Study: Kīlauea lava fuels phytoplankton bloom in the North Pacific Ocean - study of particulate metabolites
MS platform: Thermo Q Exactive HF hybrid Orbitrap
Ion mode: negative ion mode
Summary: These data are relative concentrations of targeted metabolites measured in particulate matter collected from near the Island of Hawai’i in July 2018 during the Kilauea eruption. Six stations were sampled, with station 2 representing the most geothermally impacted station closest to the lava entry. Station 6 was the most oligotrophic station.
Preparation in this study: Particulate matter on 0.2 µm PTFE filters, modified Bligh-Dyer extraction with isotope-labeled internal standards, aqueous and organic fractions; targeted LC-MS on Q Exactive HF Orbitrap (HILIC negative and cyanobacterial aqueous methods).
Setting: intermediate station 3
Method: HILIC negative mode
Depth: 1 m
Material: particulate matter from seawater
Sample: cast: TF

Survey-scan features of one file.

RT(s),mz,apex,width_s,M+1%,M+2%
1058,212.8348,6.5e4,10,-,-
1059,352.8123,7.8e4,15,-,-
1060,214.0806,2.8e5,27,-,-
1061,83.0240,3.7e5,6,-,-
1061,109.0397,3.1e5,7,-,-
1061,91.0290,1.9e5,5,-,-
1063,112.9362,3.0e5,11,-,-
1063,129.0912,1.2e5,15,-,-
1063,284.2681,8.6e4,34,-,-
1063,63.9996,8.3e4,7,-,-
1064,87.0440,2.0e5,122,-,-
1064,107.9331,1.1e5,6,-,-
1064,283.6297,8.5e4,86,-,-
1065,61.0037,1.4e5,25,-,-
1065,96.9764,6.2e4,6,-,-
1065,138.9136,4.8e4,7,-,-
1066,129.0546,6.1e4,11,-,-
1067,284.8769,1.2e5,37,-,-
1067,240.8709,9.9e4,36,-,-
1069,227.7821,1.3e5,19,-,-
1070,60.9672,2.6e5,18,-,-
1070,98.9655,1.4e5,4,-,-
1070,199.1699,7.7e4,13,-,-
1071,60.8696,3.9e5,6,-,-
1071,131.0817,1.6e5,24,-,-
1071,60.9742,1.2e5,10,-,-
1071,268.8991,1.0e5,36,-,-
1072,68.0130,1.2e5,12,-,-
1072,152.0346,6.9e4,7,-,-
1072,121.0509,6.0e4,10,-,-
1073,312.8476,9.2e4,25,-,-
1073,87.0076,8.4e4,13,-,-
1073,276.8799,6.1e4,9,-,-
1073,212.8720,5.4e4,10,-,-
1074,184.0069,9.8e4,89,-,-
1074,172.9574,7.5e4,13,-,-
1075,61.0269,2.0e5,48,-,-
1075,61.0058,8.0e4,27,-,-
1075,111.0189,6.2e4,9,-,-
1076,61.0169,3.8e5,7,-,-
1076,98.9655,1.8e5,9,-,-
1076,212.8346,9.5e4,61,-,-
1078,214.0807,2.2e5,18,-,-
1079,283.6374,9.1e4,366,-,-
1080,108.9364,8.4e4,17,-,-
1081,83.0240,3.1e5,4,-,-
1081,60.9738,1.2e5,20,-,-
1081,98.0236,9.5e4,69,-,-
1081,290.8664,8.2e4,12,-,-
1081,109.9410,6.1e4,8,-,-
1084,60.9475,1.8e5,19,-,-
1084,98.9657,1.4e5,11,-,-
1084,176.9321,9.3e4,43,-,-
1084,88.9869,9.1e4,13,-,-
1084,156.9958,5.0e4,15,-,-
1087,60.9672,2.3e5,30,-,-
1088,61.0093,1.2e5,22,-,-
1088,89.0232,9.5e4,28,-,-
1089,60.9571,1.7e5,25,-,-
1089,132.8670,6.5e4,11,-,-
1090,259.8791,9.0e4,24,-,-
1090,227.7803,8.7e4,7,-,-
1091,98.9656,1.2e5,6,-,-
1091,299.8579,7.2e4,6,-,-
1092,109.0397,2.8e5,4,-,-
1092,132.0557,2.2e5,4,-,-
1092,91.0290,1.7e5,12,-,-
1093,227.7828,1.4e5,69,-,-
1093,152.0346,8.4e4,31,-,-
1094,61.0359,1.4e5,11,-,-
1095,116.9335,2.0e5,70,-,-
1095,60.9740,1.2e5,29,-,-
1095,324.8687,7.8e4,19,-,-
1096,229.8876,1.1e5,28,-,-
1096,85.0283,6.3e4,7,-,-
1097,150.9586,8.8e4,12,-,-
1097,107.9331,7.6e4,9,-,-
1097,103.9979,7.2e4,10,-,-
1098,228.0700,7.9e4,16,-,-
1099,61.0015,2.2e5,9,-,-
1100,282.8700,1.2e5,9,-,-
1100,88.9869,6.0e4,8,-,-
1102,165.0188,9.8e4,13,-,-
1103,109.0397,2.5e5,7,-,-
1103,169.1230,6.1e4,6,-,-
1104,61.0170,3.9e5,12,-,-
1104,212.8720,4.8e4,10,-,-
1105,60.9669,2.9e5,5,-,-
1105,98.9657,1.8e5,16,-,-
1105,156.9957,7.7e4,11,-,-
1105,149.0085,7.2e4,13,-,-
1105,207.9532,5.5e4,12,-,-
1106,60.8695,3.7e5,4,-,-
1106,150.9374,7.2e4,14,-,-
1108,346.8723,2.6e5,172,-,-
1108,132.8670,6.6e4,16,-,-
1110,96.9764,7.2e4,13,-,-
1112,145.0510,1.1e5,4,-,-
1112,140.9647,1.0e5,56,-,-
1112,261.8917,8.1e4,22,-,-
